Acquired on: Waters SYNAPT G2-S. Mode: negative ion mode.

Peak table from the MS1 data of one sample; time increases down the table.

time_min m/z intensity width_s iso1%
6.36 629.348 9.5e2 29 -
6.36 299.148 9.0e2 42 -
6.36 423.164 8.9e2 29 -
6.36 545.259 8.3e2 49 -
6.36 447.187 8.3e2 40 -
6.36 465.177 7.0e2 29 -
6.36 362.162 6.4e2 49 -
6.36 549.290 4.4e2 29 -
6.42 421.241 1.4e3 20 -
6.42 276.127 1.3e3 17 -
6.42 522.234 1.2e3 13 -
6.42 373.258 1.2e3 37 -
6.42 460.230 8.8e2 29 -
6.42 487.217 8.3e2 49 -
6.42 359.206 6.3e2 66 -
6.50 301.201 1.3e3 41 -
6.50 255.123 1.2e3 29 -
6.50 501.232 1.1e3 61 -
6.50 348.183 1.0e3 61 -
6.50 359.169 8.5e2 41 -
6.50 357.190 8.3e2 86 -
6.50 287.186 6.8e2 54 -
6.50 485.200 6.6e2 29 -
6.56 279.159 1.4e3 17 -
6.56 377.217 1.3e3 41 -
6.56 103.004 1.2e3 52 -
6.56 415.231 9.3e2 61 -
6.56 385.221 8.8e2 69 -
6.56 267.159 8.3e2 57 -
6.56 367.173 8.0e2 22 -
6.56 385.185 6.7e2 15 -
6.56 471.258 6.6e2 37 -
6.64 401.179 1.3e3 49 -
6.64 525.230 1.3e3 37 -
6.64 530.294 1.2e3 34 -
6.64 371.170 1.2e3 29 -
6.64 237.149 1.1e3 54 -
6.64 157.014 1.0e3 24 -
6.64 307.153 7.6e2 69 -
6.64 374.162 6.8e2 45 -
6.64 281.621 6.3e2 41 -
6.64 373.185 5.5e2 74 -
6.64 399.202 4.4e2 20 -
6.70 283.190 1.0e3 57 -
6.70 481.167 9.4e2 49 -
6.70 475.252 8.3e2 49 -
6.70 365.194 7.3e2 81 -
6.70 451.233 4.5e2 65 -
6.76 343.211 1.1e3 73 -
6.76 427.232 1.1e3 64 -
6.84 414.220 1.5e3 32 -
6.84 563.283 1.3e3 24 -
6.84 441.248 1.3e3 49 -
6.84 461.183 9.4e2 37 -
6.84 439.232 9.0e2 49 -
6.84 311.185 8.7e2 37 -
6.84 501.267 7.6e2 82 -
6.84 321.169 7.6e2 37 -
6.84 317.195 6.7e2 37 -
6.84 337.164 6.5e2 49 -
6.84 277.143 6.4e2 60 -
6.90 351.217 1.4e3 32 -
6.90 403.232 1.4e3 57 -
6.90 453.248 1.2e3 52 -
6.90 371.242 1.2e3 50 -
6.90 485.273 1.0e3 57 -
6.90 499.252 9.7e2 66 -
6.90 553.262 9.7e2 45 -
6.90 487.289 8.8e2 40 -
6.90 456.231 6.3e2 20 -
6.98 531.220 1.4e3 32 -
6.98 325.201 1.0e3 54 -
6.98 323.185 8.1e2 49 -
6.98 309.169 7.6e2 44 -
6.98 513.231 5.6e2 52 -
6.98 225.068 5.3e2 57 -
6.98 503.284 4.9e2 42 -
7.04 443.263 1.4e3 33 -
7.04 402.194 1.1e3 20 -
7.04 347.185 5.9e2 37 -
7.04 475.291 5.5e2 24 -
7.12 507.182 1.4e3 12 -
7.12 341.196 1.1e3 69 -
7.12 479.262 7.1e2 52 -
7.12 309.206 3.6e2 48 -
7.18 455.263 1.4e3 50 -
7.18 517.298 1.1e3 20 -
7.18 355.212 4.3e2 20 -
7.18 146.961 3.8e2 48 -
7.24 355.247 1.5e3 28 -
7.24 457.242 1.0e3 37 -
7.24 501.303 9.0e2 33 -
7.24 503.320 8.0e2 28 -
7.24 339.216 4.9e2 32 -
7.24 470.282 4.3e2 28 -
7.24 541.296 3.5e2 28 -
7.24 533.295 2.9e2 32 -
7.32 333.190 1.5e3 25 -
7.32 195.139 1.2e3 20 -
7.32 563.245 8.8e2 28 -
7.32 489.304 5.3e2 28 -
7.32 513.305 3.9e2 37 -
7.38 353.198 1.3e3 33 -
7.38 347.205 1.1e3 23 -
7.38 537.268 5.0e2 53 -
7.38 337.164 4.8e2 17 -
7.46 328.156 1.1e3 17 -
7.46 469.278 1.0e3 35 -
7.46 457.278 8.9e2 35 -
7.46 197.154 7.1e2 20 -
7.46 291.159 6.5e2 23 -
7.46 393.190 6.3e2 53 -
7.46 239.902 5.8e2 57 -
7.46 613.385 5.0e2 17 -
7.46 610.364 4.1e2 45 -
7.46 481.237 3.8e2 20 -
7.46 335.147 2.8e2 28 -
7.51 265.145 1.3e3 33 -
7.51 489.212 1.1e3 23 24
7.51 483.293 8.1e2 32 -
7.51 269.175 7.3e2 20 -
7.51 459.257 6.7e2 28 -
7.51 441.283 3.5e2 28 -
7.51 331.191 3.2e2 28 -
7.59 593.365 9.7e2 23 -
7.59 481.279 9.5e2 48 -
7.59 371.207 7.2e2 25 -
7.59 359.208 6.6e2 25 -
7.59 383.206 6.0e2 28 -
7.59 209.154 5.1e2 23 -
7.59 223.170 4.3e2 32 -
7.59 256.844 1.7e2 56 -
7.65 361.222 1.1e3 25 -
7.65 381.226 9.8e2 20 -
7.65 193.036 5.2e2 23 -
7.65 515.321 4.0e2 28 -
7.65 459.293 3.6e2 25 -
7.71 397.185 1.4e3 20 -
7.71 471.294 8.2e2 28 -
7.71 196.904 2.1e2 20 -
7.71 151.923 1.7e2 31 -
7.79 473.273 1.3e3 16 -
7.79 473.311 2.7e2 31 -
7.79 211.134 1.7e2 28 -
7.85 315.253 1.2e3 12 -
7.85 387.200 2.7e2 16 -
7.85 485.310 2.0e2 48 -
7.93 280.115 4.3e2 51 -
7.93 339.163 1.9e2 28 -
7.98 393.170 9.0e2 24 -
7.98 176.895 1.9e2 44 -
7.98 176.860 1.5e2 36 -
8.06 373.222 5.1e2 16 -
8.06 174.864 2.9e2 36 -
8.06 281.120 2.7e2 40 -
8.06 362.818 2.3e2 77 -
8.12 479.224 4.8e2 23 -
8.12 313.237 4.8e2 71 -
8.12 266.150 4.0e2 107 -
8.12 239.126 2.6e2 36 -
8.18 441.251 1.4e3 12 -
8.25 150.915 6.0e2 120 -
8.25 285.207 5.9e2 28 -
8.25 389.254 3.4e2 20 -
8.25 238.835 2.2e2 20 -
8.31 411.237 5.8e2 41 -
8.39 371.242 9.4e2 20 -
8.39 311.221 3.6e2 28 -
8.39 401.253 1.9e2 21 -
8.39 238.075 1.7e2 44 -
8.45 271.063 1.1e3 36 -
8.45 295.136 2.1e2 31 -
8.45 179.055 1.8e2 28 -
8.45 530.861 1.7e2 31 -
8.53 529.304 5.1e2 20 -
8.53 194.923 1.8e2 28 -
8.58 425.255 2.4e2 31 -
8.58 200.858 1.6e2 67 -
8.64 393.171 4.1e2 31 -
8.72 339.198 1.3e3 24 33
8.72 240.910 4.0e2 89 -
8.72 410.863 2.3e2 40 -
8.72 159.893 1.2e2 48 -
8.78 146.923 3.2e2 84 -
8.78 330.898 3.2e2 109 -
8.78 118.933 2.4e2 96 -
8.86 349.203 4.8e2 16 -
8.91 396.889 6.2e2 101 -
8.91 277.145 5.3e2 21 -
8.91 395.246 3.6e2 33 -
9.05 473.281 8.0e2 40 -
9.05 305.084 3.2e2 48 -
9.05 534.842 2.1e2 23 -
9.11 415.224 2.7e2 16 -
9.24 309.173 5.7e2 44 -
9.24 321.209 4.8e2 44 -
9.24 474.286 2.6e2 44 -
9.32 297.243 1.2e3 40 -
9.38 269.211 1.1e3 28 -
9.38 146.939 8.2e2 81 -
